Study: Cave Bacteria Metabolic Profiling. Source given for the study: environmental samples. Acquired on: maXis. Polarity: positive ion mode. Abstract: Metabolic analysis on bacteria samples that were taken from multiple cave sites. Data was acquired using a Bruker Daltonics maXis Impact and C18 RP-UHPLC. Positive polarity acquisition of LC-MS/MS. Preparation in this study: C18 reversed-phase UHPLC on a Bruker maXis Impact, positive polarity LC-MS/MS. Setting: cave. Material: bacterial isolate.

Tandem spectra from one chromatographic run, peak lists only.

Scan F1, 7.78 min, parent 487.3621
dominant (>60%) at m/z 487.360.
minor (5-25%) at m/z 254.106,175.002,142.076,176.111,135.880,184.886,301.134,85.051,333.114,133.086,148.982,305.204,278.947,207.098,291.193,439.279,227.061,430.190,107.967,162.139,397.712,201.058,280.813,252.779,184.175,257.265,338.911,485.348,123.115,193.094,268.167,172.096,212.099,228.101,90.973.

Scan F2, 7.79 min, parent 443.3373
dominant (>60%) at m/z 443.334.
minor (5-25%) at m/z 172.098,130.087,254.096,270.931,308.942,441.219,177.088,280.227,152.162,329.182,101.059,148.078,440.497,183.149,82.029,177.054,205.046,211.110,143.087,184.119,166.055,323.708,421.082,425.462,225.040,329.250,402.085,426.163,241.091,164.119,184.886,333.096,315.189,377.273.
trace (<5%) at m/z 290.939.

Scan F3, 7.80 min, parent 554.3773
dominant (>60%) at m/z 554.373.
minor (5-25%) at m/z 184.890,117.092,216.135,301.140,226.950,263.194,101.059,172.097,188.146,234.154,161.065,392.906,507.205,388.263,529.396,267.130,154.034,332.218,351.292,168.103,239.120,232.139,244.135,291.227,356.216,187.013,319.232,257.179,293.876,493.113,513.392,212.088,262.150,324.134,371.235.

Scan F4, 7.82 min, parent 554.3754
dominant (>60%) at m/z 554.373.
minor (5-25%) at m/z 308.146,505.334,235.159.
trace (<5%) at m/z 301.157,500.428,389.247,233.133,365.239,448.316,254.103,363.221,157.121,313.198,411.261,503.337,74.034,215.136,459.241,154.970,243.093,89.057,259.165,288.182,175.133,177.011,190.051,278.181,317.066,286.821,287.087,327.240,353.154,389.055,233.164,244.841.

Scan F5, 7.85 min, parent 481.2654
dominant (>60%) at m/z 481.266.
minor (5-25%) at m/z 172.098,87.061,343.227,461.438,255.232,240.096,149.033,249.118,266.939,441.107,282.171,45.979,254.092,186.110,130.087,194.076,203.104,374.272,419.180,209.140,372.244,208.132,250.226,103.060,182.027,211.146,353.891,442.803,161.057,196.089,263.162,272.114,294.135,337.296,479.346.

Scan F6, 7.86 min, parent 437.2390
dominant (>60%) at m/z 437.241.
minor (5-25%) at m/z 435.215,128.964,295.156,142.093,182.083,106.069,137.137,210.966,285.171,171.108,172.097,164.922,303.094,165.127,184.891,213.114,311.979,240.031,251.136,307.240,128.074,160.045,371.014,399.257,177.054,385.312,377.173,180.047,207.204,116.012,271.089,406.202,175.113,219.208,230.136.

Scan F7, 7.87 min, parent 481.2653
dominant (>60%) at m/z 481.263.
minor (5-25%) at m/z 184.888,332.005,411.789,324.997,479.245,228.164,367.164,123.124,144.104,425.823.
trace (<5%) at m/z 167.045,208.129,238.125,343.233,106.984,218.131,233.070,260.823,409.139,357.433,184.978,232.163,169.019,285.966,391.816,243.043,284.184,130.083,191.001,125.110,173.100,231.933,240.080,420.251,426.238.

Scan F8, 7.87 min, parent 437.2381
dominant (>60%) at m/z 437.239.
minor (5-25%) at m/z 264.178,252.884,305.291,381.963,89.060,171.113,178.055,281.106,240.936,78.111,172.087,233.194,250.934,382.457,215.074,269.804,337.201,394.170,191.001,211.154,268.939,167.068,168.069,188.023,311.154,345.275,408.219,152.023,171.077,360.997,367.802,148.088,177.046,192.989,393.183.

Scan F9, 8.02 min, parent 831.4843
dominant (>60%) at m/z 299.259.
minor (5-25%) at m/z 300.269,435.250,155.011,243.232,211.040,436.289,291.007,495.119,125.130,361.262,651.099,297.157,111.115,437.187,216.198,284.821,342.768,409.139,501.091,360.857,445.002,105.981,586.734,158.965,241.200,771.495,229.123,235.824,508.863,748.197,494.788,643.155,171.155,600.780,599.154.

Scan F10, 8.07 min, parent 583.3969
dominant (>60%) at m/z 583.395.
minor (5-25%) at m/z 184.895.
trace (<5%) at m/z 397.967,249.212,273.201,153.093,198.054,170.078,206.061,291.089,331.208,151.071,244.163,177.012,387.230,376.988,117.091,447.284,343.218,389.204,523.746,233.182,315.214,161.055,172.095,241.134,579.974,163.001,252.878,210.081,359.224,389.256,194.082,238.117,346.829,375.261.

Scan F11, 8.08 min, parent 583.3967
dominant (>60%) at m/z 583.395.
minor (5-25%) at m/z 133.084,313.204.
trace (<5%) at m/z 184.887,389.254,211.131,321.175,132.990,301.138,575.778,390.266,559.892,247.164,529.978,117.095,369.018,564.388,505.338,293.216,252.025,518.251,461.276,177.117,197.059,224.043,87.040,90.977,98.060,160.113,431.082,495.872,563.377,274.066,551.709,269.824,377.161.

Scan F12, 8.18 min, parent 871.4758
dominant (>60%) at m/z 871.473,573.222,299.260.
major (25-60%) at m/z 256.958,574.229.
minor (5-25%) at m/z 300.267,274.970,301.261,555.216,493.258,195.007,494.275,535.120,446.729,326.810,485.173,853.456,493.352,575.226,158.084,475.247,293.808,300.297,349.020,445.195,327.286,543.159,854.440,168.049,137.081,339.263,421.295,574.324,855.487,468.730,551.999.
